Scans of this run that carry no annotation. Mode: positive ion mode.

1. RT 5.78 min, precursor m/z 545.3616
  545.354/100
  272.221/40
  543.319/32
  273.229/24
  431.262/17
  543.371/16
  525.319/12
  373.232/12
  215.134/10
  345.198/10
  251.127/10
  181.126/10
  194.124/10
  518.317/9

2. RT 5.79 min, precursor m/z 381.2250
  381.223/100
  379.248/14
  99.079/7
  346.302/6
  363.258/6
  313.176/6
  109.097/6
  251.098/5
  133.082/5
  106.070/5
  95.083/5
  239.179/5
  241.189/5
  245.231/4

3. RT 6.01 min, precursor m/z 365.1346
  365.138/100
  293.225/15
  363.314/15
  363.243/15
  207.133/11
  205.037/10
  258.252/10
  177.108/9
  363.208/9
  125.099/9
  133.084/9
  215.164/9
  195.127/8
  317.209/8

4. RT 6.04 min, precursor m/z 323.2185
  323.218/100
  321.235/11
  217.141/11
  291.199/10
  109.098/9
  179.104/7
  81.071/7
  123.079/6
  223.090/6
  147.118/6
  209.151/6
  167.112/6
  165.171/5
  277.211/5

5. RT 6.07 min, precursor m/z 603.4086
  603.404/100
  177.112/5
  601.362/4
  319.210/4
  331.187/3
  365.136/3
  125.099/3
  85.099/3
  425.336/3
  179.110/3
  307.222/3
  561.360/2
  587.384/2
  225.111/2

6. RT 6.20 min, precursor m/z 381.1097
  381.109/100
  193.127/31
  140.035/25
  267.216/21
  379.257/20
  211.129/20
  157.104/19
  277.227/19
  215.182/17
  195.112/16
  91.058/16
  258.235/15
  341.206/15
  127.110/14

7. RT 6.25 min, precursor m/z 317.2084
  317.207/100
  149.059/13
  150.065/5
  97.098/4
  109.099/4
  159.067/4
  271.181/4
  211.163/3
  200.166/3
  263.240/3
  246.219/3
  315.171/3
  281.246/3
  104.071/2

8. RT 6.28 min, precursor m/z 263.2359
  263.234/100
  245.227/30
  260.131/26
  183.171/25
  245.176/22
  261.106/20
  147.115/20
  131.088/18
  133.099/18
  189.162/17
  246.233/17
  161.129/16
  261.226/15
  181.150/14

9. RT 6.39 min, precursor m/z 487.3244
  487.330/100
  485.320/23
  111.080/20
  133.100/20
  213.162/15
  429.296/14
  227.127/13
  107.082/12
  102.066/11
  363.278/11
  189.161/10
  468.356/10
  95.085/10
  139.111/10

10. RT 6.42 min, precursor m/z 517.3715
  517.369/100
  515.368/9
  207.104/6
  515.317/6
  229.124/5
  419.214/5
  357.299/5
  514.411/5
  143.085/5
  157.125/5
  497.385/4
  201.163/4
  149.132/4
  277.168/4

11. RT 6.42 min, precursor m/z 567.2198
  567.224/100
  445.194/26
  565.351/20
  230.141/16
  217.131/15
  229.212/15
  134.090/15
  565.393/15
  207.134/14
  381.058/14
  121.102/14
  248.135/14
  236.152/13
  99.044/12

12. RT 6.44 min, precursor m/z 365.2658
  363.251/100
  365.263/36
  195.123/4
  307.260/4
  325.233/3

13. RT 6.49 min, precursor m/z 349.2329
  349.233/100
  347.232/11
  93.074/8
  301.226/7
  329.246/6
  167.101/6
  307.243/6
  333.195/5
  135.079/5
  165.135/5
  259.209/5
  333.234/5
  313.234/4
  203.172/4

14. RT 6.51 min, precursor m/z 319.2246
  319.222/100
  151.096/6
  231.140/5
  129.058/4
  265.147/4
  149.055/4
  284.159/4
  197.147/4
  135.115/4
  107.066/3
  150.069/3
  189.038/3
  279.122/3
  299.266/3

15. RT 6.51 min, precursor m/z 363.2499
  363.249/100
  361.244/8
  195.124/6
  320.235/4
  185.133/4
  169.193/4
  157.078/4
  109.103/4
  315.220/4
  167.109/4
  285.252/3
  309.260/3
  261.226/3
  315.198/3

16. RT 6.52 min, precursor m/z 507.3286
  507.328/100
  177.108/11
  133.084/11
  505.372/7
  504.332/6
  181.117/6
  265.160/6
  299.198/6
  315.286/6
  505.307/6
  333.193/6
  161.098/5
  473.357/5
  491.335/5

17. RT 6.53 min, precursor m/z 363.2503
  363.249/100
  361.235/2
  299.129/1
  152.083/1
  91.053/1
  145.099/1
  285.237/1
  161.093/1
  195.122/1
  265.250/1
  115.080/1
  129.057/1
  345.236/1
  224.130/1

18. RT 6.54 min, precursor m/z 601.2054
  601.203/100
  381.095/12
  479.167/6
  285.244/6
  303.252/6
  233.076/5
  283.264/5
  599.372/4
  375.206/3
  319.227/3
  431.275/2
  382.099/2
  480.165/2
  234.078/2

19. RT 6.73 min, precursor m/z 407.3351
  325.271/100
  239.146/43
  326.273/39
  117.050/21
  363.316/19
  183.126/19
  177.108/17
  228.120/16
  405.282/15
  321.206/14
  107.084/13
  295.223/13
  203.187/13
  246.232/13

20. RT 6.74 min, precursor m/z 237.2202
  149.129/100
  135.115/85
  177.179/79
  123.116/75
  142.131/71
  170.010/70
  218.197/64
  137.060/54
  163.071/54
  107.080/53
  219.203/48
  111.113/47
  218.154/41
  111.077/38

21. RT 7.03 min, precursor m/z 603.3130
  603.314/100
  483.362/9
  523.355/2
  484.373/1
  523.419/1
  601.397/1
  499.359/1
  239.083/1
  479.332/1
  265.102/1
  435.301/1

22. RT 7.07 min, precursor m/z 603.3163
  603.311/100
  523.417/23
  601.402/12
  133.086/11
  483.360/7
  177.109/6
  221.136/5
  217.190/5
  524.411/5
  311.246/4
  524.443/4
  353.221/4
  525.421/4
  601.516/4

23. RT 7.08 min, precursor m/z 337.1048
  337.103/100
  335.255/24
  295.223/4
  129.051/4
  263.231/4
  246.232/3
  211.085/3
  147.115/3
  252.128/3
  294.147/3
  100.074/2
  233.122/2
  291.276/2
  245.182/1

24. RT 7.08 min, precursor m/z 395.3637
  377.325/100
  195.123/70
  378.326/68
  393.290/52
  393.262/36
  203.136/34
  241.189/32
  287.278/31
  89.060/31
  305.189/31
  161.130/29
  231.184/28
  271.163/28
  316.230/26

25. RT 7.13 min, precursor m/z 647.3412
  647.341/100
  347.257/22
  645.399/15
  645.447/14
  319.223/13
  567.440/12
  337.105/11
  527.370/10
  527.401/9
  223.129/9
  233.116/9
  293.216/8
  325.200/8
  528.388/7

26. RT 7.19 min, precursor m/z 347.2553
  347.252/100
  345.236/22
  313.277/7
  239.231/6
  311.293/4
  331.281/4
  327.303/3
  231.160/3
  306.255/3
  269.165/3
  189.166/3
  111.115/2
  327.266/2
  228.188/2

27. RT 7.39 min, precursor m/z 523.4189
  521.346/100
  523.424/69
  133.086/50
  177.113/44
  283.261/33
  328.213/23
  329.308/20
  89.060/18
  109.098/17
  478.304/17
  327.200/17
  443.310/16
  199.167/15
  173.130/14

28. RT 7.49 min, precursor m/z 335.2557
  335.255/100
  333.172/2
  123.120/2
  208.141/2
  201.156/2
  333.252/2
  317.212/2
  208.120/1
  237.190/1
  319.302/1
  333.281/1
  333.217/1
  325.196/1

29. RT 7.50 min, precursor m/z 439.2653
  439.266/100
  437.341/18
  203.180/14
  250.153/13
  271.101/12
  209.080/11
  213.169/11
  437.296/11
  233.156/10
  133.102/10
  241.081/10
  163.066/10
  201.161/10
  227.162/10

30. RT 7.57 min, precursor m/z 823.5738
  823.571/100
  821.557/15
  821.479/11
  820.579/9
  820.540/7
  222.120/6
  171.118/6
  243.132/6
  498.359/6
  101.062/5
  819.627/5
  500.381/5
  492.312/5
  191.115/5

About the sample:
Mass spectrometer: maXis
Run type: blank
Study: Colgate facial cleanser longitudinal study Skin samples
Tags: Facial cleanser, skin, temporal
Accession: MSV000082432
